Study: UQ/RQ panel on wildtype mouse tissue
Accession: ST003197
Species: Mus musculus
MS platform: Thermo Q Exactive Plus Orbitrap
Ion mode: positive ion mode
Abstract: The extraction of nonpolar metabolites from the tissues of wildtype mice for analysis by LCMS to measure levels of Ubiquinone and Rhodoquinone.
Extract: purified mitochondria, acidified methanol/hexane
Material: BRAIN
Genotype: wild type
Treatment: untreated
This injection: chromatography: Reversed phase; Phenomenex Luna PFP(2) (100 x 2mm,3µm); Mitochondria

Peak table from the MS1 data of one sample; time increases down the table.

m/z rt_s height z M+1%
877.727 389 1.2e5 - -
735.575 391 4.3e4 - -
774.427 391 3.3e4 - -
834.606 392 4.0e4 - -
825.697 392 3.3e4 1 82
820.744 392 4.6e4 1 68
900.789 393 3.8e4 - -
614.486 393 3.4e4 - -
862.526 394 1.1e5 - -
808.489 394 4.7e4 1 43
611.629 394 3.3e4 - -
836.537 394 3.1e4 - -
832.677 396 6.9e4 - -
714.591 396 5.5e4 1 57
833.658 396 3.5e4 - -
908.755 399 1.2e5 1 71
665.590 400 4.5e4 - -
777.575 400 3.7e4 - -
848.642 400 3.7e4 - -
884.513 400 3.8e4 1 53
811.685 401 3.7e4 - -
612.550 401 8.2e4 1 42
750.534 401 3.6e4 - -
890.639 402 7.2e4 - -
834.587 402 3.6e4 - -
742.627 403 4.4e4 - -
900.783 403 4.1e4 - -
822.631 403 4.0e4 - -
780.614 403 3.6e4 - -
664.601 403 3.4e4 - -
835.584 403 3.2e4 - -
626.575 404 5.1e4 1 43
693.623 404 3.4e4 - -
604.608 404 3.3e4 1 39
811.710 404 4.4e4 - -
692.617 406 7.3e4 - -
780.625 407 3.2e4 - -
642.604 408 5.2e4 - -
611.578 408 8.3e4 - -
655.611 408 4.0e4 - -
